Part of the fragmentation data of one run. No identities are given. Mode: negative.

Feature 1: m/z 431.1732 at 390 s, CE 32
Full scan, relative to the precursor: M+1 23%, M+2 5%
Tall, 20-100%: m/z 113.020	125.094	145.031	156.869	158.102	170.981	187.088	190.985	192.987	203.989	204.940	205.002	208.982	222.997	228.985	240.974	243.994	247.990	248.988	272.986	278.978	284.954	286.962	287.963	298.961	298.982	347.196	352.979	354.982	355.164	367.103	367.151	367.216	371.181	372.985	373.165

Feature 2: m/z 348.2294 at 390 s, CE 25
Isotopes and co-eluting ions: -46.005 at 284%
Tall, 20-100%: m/z 120.063	199.163	254.205	269.147	302.225
Medium, 5-20%: m/z 181.158	197.179	198.182	200.149	200.168	236.154	236.195	245.109	252.186	254.052	255.209	270.150	271.163	284.220	290.103	303.199	303.229	308.982	310.943	328.977	329.958
Short, 0-5%: m/z 145.055	166.990	214.184	226.974	231.092	262.185	307.226	311.007	328.940	330.993

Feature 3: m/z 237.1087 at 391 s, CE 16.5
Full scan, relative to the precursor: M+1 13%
Tall, 20-100%: m/z 237.109
Medium, 5-20%: m/z 102.949	106.967	111.017	118.990	121.064	130.977	136.025	137.121	145.963	150.946	154.986	157.005	157.979	159.010	162.032	163.109	165.108	170.993	173.136	176.083	178.991	183.060	188.983	190.883	192.967	193.144	196.009	197.003	198.963	199.056	208.971	216.985	217.002	219.004	220.979

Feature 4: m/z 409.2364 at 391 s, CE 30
Tall, 20-100%: m/z 113.016	118.993	162.067	174.071	178.999	192.987	199.148	199.165	206.984	216.973	216.986	220.003	228.122	235.138	235.165	236.968	239.155	240.975	246.968	256.972	257.964	260.989	268.977	271.010	272.991	281.032	282.976	286.986	290.982	302.985	304.973	306.974	308.799	316.976	322.969	369.059

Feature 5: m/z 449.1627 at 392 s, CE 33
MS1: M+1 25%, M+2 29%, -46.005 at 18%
Tall, 20-100%: m/z 101.042	113.019	115.058	116.993	123.000	139.013	144.930	162.831	183.128	204.985	218.992	224.978	228.952	237.010	240.983	242.977	248.988	262.987	276.987	290.980	297.840	300.978	306.975	314.983	316.975	327.174	331.186	331.221	331.979	340.978	356.079	369.092	384.181	387.286	387.301	415.259

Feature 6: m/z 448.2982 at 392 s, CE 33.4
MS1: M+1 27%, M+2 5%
Tall, 20-100%: m/z 448.292
Medium, 5-20%: m/z 130.985	131.966	136.029	146.860	148.969	158.952	168.992	191.024	204.985	236.983	244.941	246.994	260.960	260.982	266.980	276.987	288.987	300.987	306.976	308.925	320.971	328.953	331.179	344.970	345.177	383.176	384.140	386.286	390.974	404.304
Short, 0-5%: m/z 256.976	267.000	278.984	376.265	432.093

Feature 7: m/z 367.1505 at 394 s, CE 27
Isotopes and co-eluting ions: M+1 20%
Tall, 20-100%: m/z 367.150
Short, 0-5%: m/z 100.949	128.991	140.178	161.027	178.991	197.938	216.950	240.978	242.971	254.986	279.013	304.978	306.977	308.971	328.986	330.970	347.048

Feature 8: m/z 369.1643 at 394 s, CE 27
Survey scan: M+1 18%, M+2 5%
Tall, 20-100%: m/z 369.165
Short, 0-5%: m/z 100.955	106.994	135.041	152.991	167.088	185.240	205.149	223.241	254.968	266.984	278.978	292.974	304.972	309.140	328.017	344.006	348.978	352.002

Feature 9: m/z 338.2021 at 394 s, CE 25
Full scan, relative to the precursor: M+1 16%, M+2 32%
Tall, 20-100%: m/z 110.868	165.193	197.007	199.166	216.971	230.976	239.010	244.030	250.001	255.203	266.881	267.069	272.992	276.987	277.155	278.978	280.997	290.982	297.010	300.960	300.984	302.177	311.028	318.975	319.000
Medium, 5-20%: m/z 194.887	205.005	258.976

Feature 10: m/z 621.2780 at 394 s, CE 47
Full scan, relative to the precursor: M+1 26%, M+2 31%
Tall, 20-100%: m/z 101.058	128.035	143.038	153.059	167.020	170.881	171.004	179.041	211.040	254.075	258.904	265.065	328.049	333.980	334.980	336.005	348.206	363.010	372.942	374.960	398.010	417.006	464.189	551.082
Medium, 5-20%: m/z 100.048	128.064	146.856	147.046	171.031	210.081	290.980	294.986	323.147	348.139	358.987	536.869

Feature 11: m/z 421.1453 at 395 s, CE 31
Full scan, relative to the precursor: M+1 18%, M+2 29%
Tall, 20-100%: m/z 367.150
Medium, 5-20%: m/z 101.937	122.048	123.022	126.904	146.961	152.992	159.027	235.069	235.085	243.139	250.946	256.962	262.012	266.963	270.993	279.193	288.071	292.953	298.988	302.975	310.967	313.104	315.199	326.979	333.197	340.977	340.997	341.061	342.214	352.976	355.132	367.072	380.980	402.869	404.900

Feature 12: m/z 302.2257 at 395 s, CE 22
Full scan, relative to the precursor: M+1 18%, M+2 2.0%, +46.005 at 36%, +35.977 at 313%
Tall, 20-100%: m/z 120.061	199.164	254.206
Medium, 5-20%: m/z 121.054	145.985	149.091	163.071	166.955	181.154	198.182	200.149	200.163	236.177	236.199	241.194	243.134	246.976	252.190	253.195	254.169	274.109	285.939	302.227
Short, 0-5%: m/z 182.143	236.987	253.166	254.964	255.159	256.177	256.205	276.988

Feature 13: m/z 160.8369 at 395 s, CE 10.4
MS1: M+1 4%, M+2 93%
Tall, 20-100%: m/z 140.996	143.842	160.838
Medium, 5-20%: m/z 114.998	118.016	127.867	143.863

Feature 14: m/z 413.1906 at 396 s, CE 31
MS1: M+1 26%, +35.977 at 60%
Tall, 20-100%: m/z 413.188
Medium, 5-20%: m/z 112.983	119.999	135.044	148.999	151.035	160.841	184.995	197.150	226.980	238.976	254.982	268.965	304.972	348.978
Short, 0-5%: m/z 104.980	112.999	130.992	143.061	151.102	173.068	179.858	192.977	202.998	232.983	234.999	237.995	251.005	271.167	276.946	282.959	294.980	300.168	327.987	359.040	394.972

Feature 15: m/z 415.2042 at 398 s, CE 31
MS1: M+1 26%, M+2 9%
Tall, 20-100%: m/z 415.205
Medium, 5-20%: m/z 112.978	198.995
Short, 0-5%: m/z 113.018	116.032	125.075	134.979	145.048	154.000	160.811	162.990	163.832	194.994	227.081	228.970	228.987	234.988	254.981	257.076	266.990	269.999	273.989	282.935	286.978	288.947	289.231	301.994	328.195	329.000	344.155	354.969	356.965	358.229	358.987	376.975	378.964

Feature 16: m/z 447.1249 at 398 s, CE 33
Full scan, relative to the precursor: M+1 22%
Tall, 20-100%: m/z 447.124
Medium, 5-20%: m/z 148.993	179.000
Short, 0-5%: m/z 113.022	114.060	122.977	129.015	135.043	136.042	158.919	161.138	170.058	197.899	202.986	226.983	235.164	240.961	244.973	246.991	266.996	317.993	322.956	329.104	331.184	341.077	348.078	368.948	386.224	386.300	387.297	388.236	402.983	410.899	417.116	431.094	432.070

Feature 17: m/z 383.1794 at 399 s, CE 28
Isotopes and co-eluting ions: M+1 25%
Tall, 20-100%: m/z 383.180
Medium, 5-20%: m/z 327.155
Short, 0-5%: m/z 109.061	123.078	135.038	166.822	166.983	170.130	183.005	183.807	185.103	197.151	204.972	220.162	233.002	234.029	256.982	266.983	276.979	277.180	278.937	282.971	302.981	306.938	306.958	314.979	316.932	322.224	324.988	325.147	344.961	346.130	347.196	355.094	364.992	366.954

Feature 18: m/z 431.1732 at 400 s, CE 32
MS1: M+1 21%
Tall, 20-100%: m/z 112.074	113.020	119.035	124.081	125.082	125.094	162.164	169.077	187.055	187.085	190.980	192.982	211.163	235.089	242.984	244.950	262.999	274.212	278.979	282.997	288.967	290.977	304.974	304.992	306.977	322.987	344.949	346.985	354.968	355.124	356.167	367.128	371.140	372.955	385.085	400.910

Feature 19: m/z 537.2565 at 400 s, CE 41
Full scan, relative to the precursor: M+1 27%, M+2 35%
Tall, 20-100%: m/z 110.898	113.014	125.869	127.861	129.011	130.880	137.058	140.072	148.969	149.885	164.988	170.874	170.995	203.124	262.985	265.989	268.991	270.036	283.031	293.200	306.988	311.004	314.984	320.925	332.218	332.994	336.986	352.971	365.006	366.969	367.155	392.911	393.996	410.944	439.011	446.946

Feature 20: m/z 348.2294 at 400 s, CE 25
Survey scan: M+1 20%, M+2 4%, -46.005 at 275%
Tall, 20-100%: m/z 120.060	199.142	199.164	200.166	236.196	252.189	254.203	302.227
Medium, 5-20%: m/z 123.003	193.103	193.133	200.139	248.984	253.044	254.054	255.209	264.984	268.974	269.055	269.076	269.114	269.142	270.124	270.144	271.141	271.163	277.898	278.949	284.220	290.982	302.975	303.942	308.953	308.999	328.947	328.980

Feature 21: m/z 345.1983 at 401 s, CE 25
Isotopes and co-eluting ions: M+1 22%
Tall, 20-100%: m/z 120.061	199.164	254.202	299.195	302.221	345.196
Medium, 5-20%: m/z 141.116	148.036	161.993	171.133	181.151	198.170	198.183	240.191	240.981	252.189	254.052	266.179	281.211	283.163	284.983	297.173	299.168	300.199	301.167	301.213	302.172	304.979	320.987	326.955	328.983
Short, 0-5%: m/z 112.992	168.997	201.174	269.025	288.007

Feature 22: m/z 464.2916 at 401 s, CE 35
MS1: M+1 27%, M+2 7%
Tall, 20-100%: m/z 464.291
Medium, 5-20%: m/z 113.017	400.279	402.295
Short, 0-5%: m/z 116.924	116.994	123.077	129.015	131.993	144.867	181.820	201.019	209.065	212.990	221.022	222.977	240.983	256.976	275.009	278.955	278.983	294.975	300.967	300.984	318.971	322.967	340.977	360.221	367.149	369.166	388.272	400.241	403.243	403.298	418.287	420.306

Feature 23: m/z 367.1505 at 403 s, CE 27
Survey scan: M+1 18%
Tall, 20-100%: m/z 367.149
Short, 0-5%: m/z 111.003	157.003	186.994	196.012	204.935	242.962	261.218	287.086	305.179	308.001	311.102	317.853	328.971	329.945

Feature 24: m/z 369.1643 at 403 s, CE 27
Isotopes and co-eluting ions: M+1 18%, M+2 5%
Tall, 20-100%: m/z 369.165
Short, 0-5%: m/z 187.104	191.034	194.985	205.154	218.980	240.060	261.961	266.984	287.163	300.978	304.978	323.001	325.118	328.977

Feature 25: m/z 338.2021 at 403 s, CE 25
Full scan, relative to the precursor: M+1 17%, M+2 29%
Tall, 20-100%: m/z 138.997	183.004	204.985	207.132	211.006	254.989	255.069	290.981	298.976	300.938	320.987
Medium, 5-20%: m/z 114.979	115.026	116.042	119.009	165.042	184.983	194.088	194.979	198.024	206.999	212.115	220.995	222.992	226.982	230.981	233.975	254.197	257.861	270.953	278.955	287.847	290.954	311.028	319.983	321.149

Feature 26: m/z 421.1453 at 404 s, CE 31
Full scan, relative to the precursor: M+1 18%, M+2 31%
Tall, 20-100%: m/z 126.890	244.982	256.976	267.993	278.979	290.945	294.962	316.977	322.971	340.965	361.194	367.149	373.985	379.215	405.910
Medium, 5-20%: m/z 109.064	119.009	135.003	154.056	177.943	190.994	199.003	230.992	234.956	240.972	251.999	253.980	259.981	275.997	277.987	341.064	342.954	351.903	354.970	367.068	402.998

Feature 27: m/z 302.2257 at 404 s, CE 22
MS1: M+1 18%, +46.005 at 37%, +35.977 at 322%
Tall, 20-100%: m/z 120.060	199.164	252.191	254.203
Medium, 5-20%: m/z 111.037	155.130	180.985	181.143	183.994	192.982	194.952	198.159	198.182	200.165	202.169	218.985	219.016	224.205	236.169	236.196	237.197	245.032	252.908	253.172	254.160	255.212	262.965	264.962	282.013	284.214
Short, 0-5%: m/z 168.015	181.153	182.169	222.836	228.860	256.004

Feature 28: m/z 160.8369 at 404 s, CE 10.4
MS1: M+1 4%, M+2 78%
Tall, 20-100%: m/z 160.837
Medium, 5-20%: m/z 118.031	142.991
Short, 0-5%: m/z 117.902

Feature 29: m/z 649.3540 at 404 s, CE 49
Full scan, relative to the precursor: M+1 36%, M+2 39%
Tall, 20-100%: m/z 166.049	599.362	600.364
Medium, 5-20%: m/z 601.361

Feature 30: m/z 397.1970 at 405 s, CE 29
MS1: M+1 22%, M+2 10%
Tall, 20-100%: m/z 397.194
Short, 0-5%: m/z 111.026	117.012	118.989	129.085	158.983	175.038	190.979	191.091	192.984	214.985	218.049	223.163	225.108	232.927	250.023	269.950	270.988	272.985	276.987	284.936	287.969	290.961	294.991	309.115	316.976	317.193	320.987	330.979	336.844	337.020	340.974	355.151	358.968	378.961	379.181

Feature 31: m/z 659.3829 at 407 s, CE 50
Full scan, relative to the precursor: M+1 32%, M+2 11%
Tall, 20-100%: m/z 166.049
Medium, 5-20%: m/z 599.358
Short, 0-5%: m/z 167.052

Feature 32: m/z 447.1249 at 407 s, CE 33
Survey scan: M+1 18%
Tall, 20-100%: m/z 447.124
Medium, 5-20%: m/z 148.993
Short, 0-5%: m/z 101.000	109.013	115.065	121.026	139.069	139.096	179.003	186.921	194.122	205.150	216.986	224.055	226.107	230.966	240.957	260.992	264.980	265.002	266.949	272.963	273.112	278.968	284.990	297.144	302.927	303.989	310.985	369.955	386.293	387.283	417.106	418.123	431.062	431.096

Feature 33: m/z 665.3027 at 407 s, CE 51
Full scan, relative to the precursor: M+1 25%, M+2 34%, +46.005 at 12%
Tall, 20-100%: m/z 105.049	169.087	173.053	177.813	198.993	204.975	299.120	325.005	327.029	360.989	368.992	378.937	380.987	400.093	408.925	416.949	486.192	615.354	617.296
Medium, 5-20%: m/z 110.906	148.070	228.943	318.882	369.166	388.912	421.704	490.276	611.918

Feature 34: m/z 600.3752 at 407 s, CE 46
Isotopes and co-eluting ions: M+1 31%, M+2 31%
Tall, 20-100%: m/z 112.983	124.072	127.049	129.098	130.101	153.125	160.837	167.103	185.960	186.959	194.987	199.159	213.065	232.980	236.121	248.028	253.005	255.136	255.170	261.009	262.987	297.969	304.918	308.986	330.932	337.251	342.995	345.960	352.976	364.919	369.166	388.950	402.977	491.134	544.198	555.249

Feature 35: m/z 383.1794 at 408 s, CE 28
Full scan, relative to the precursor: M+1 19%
Tall, 20-100%: m/z 383.181
Short, 0-5%: m/z 108.985	112.902	125.098	129.048	149.045	159.010	177.093	186.993	196.978	197.003	198.986	216.981	218.976	239.036	240.981	243.001	266.984	268.981	276.984	278.937	278.984	282.995	293.171	298.988	302.980	314.967	325.120	342.944	344.969	349.158	351.161	355.106	355.125	366.969	368.216

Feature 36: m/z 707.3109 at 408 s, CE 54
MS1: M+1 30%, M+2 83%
Tall, 20-100%: m/z 599.289	599.362	600.341	600.366
Medium, 5-20%: m/z 104.980	113.031	166.033	166.050	229.054	335.024	344.051	346.973	349.192	354.968	367.129	369.125	387.012	393.996	397.182	485.173	521.969	533.052	600.284	601.308	601.370	637.205	657.322
Short, 0-5%: m/z 251.158	297.028	332.932	361.237	367.160	369.153	446.271	569.293	597.329

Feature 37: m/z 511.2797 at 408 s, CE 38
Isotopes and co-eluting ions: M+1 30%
Tall, 20-100%: m/z 113.020	511.280
Medium, 5-20%: m/z 115.032	175.020	199.143	322.982	346.983	351.972	404.333
Short, 0-5%: m/z 114.998	121.004	137.054	144.990	145.075	154.078	175.001	180.989	194.981	199.164	211.110	220.978	232.991	241.216	246.200	284.989	290.203	296.980	306.977	313.140	316.950	335.241	342.988	373.002	392.993	452.256	476.940

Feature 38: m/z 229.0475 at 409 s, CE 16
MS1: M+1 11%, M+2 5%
Tall, 20-100%: m/z 149.092
Medium, 5-20%: m/z 116.978	138.941	150.095	185.868	229.045
Short, 0-5%: m/z 134.023	150.055	166.988	187.860

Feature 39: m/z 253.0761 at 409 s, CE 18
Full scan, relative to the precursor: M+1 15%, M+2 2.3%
Tall, 20-100%: m/z 201.829	219.838	253.076
Medium, 5-20%: m/z 137.029	144.862	146.059	175.998	176.991	178.044	184.980	184.998	190.047	193.079	199.834	201.802	206.048	214.985	217.842	219.822	220.842	233.976	239.138
Short, 0-5%: m/z 123.015	141.977	160.837	165.040	165.077	165.089	166.990	182.003	193.061	210.101	212.176	217.889	235.020	236.068

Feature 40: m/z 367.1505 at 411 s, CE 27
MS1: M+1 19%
Tall, 20-100%: m/z 367.149
Short, 0-5%: m/z 122.980	151.830	156.138	157.844	163.012	168.133	172.803	176.983	178.985	221.989	234.993	248.252	249.155	251.997	276.939	279.007	282.959	285.177	288.801	288.964	304.996	306.970	318.988	329.933	331.166	339.160	346.977	350.006

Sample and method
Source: Homo sapiens
MS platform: Agilent 6550 QTOF
This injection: material: follicular fluid; method: RPLC negative mode; fertility status: Control; sample source: Follicular fluid
Title: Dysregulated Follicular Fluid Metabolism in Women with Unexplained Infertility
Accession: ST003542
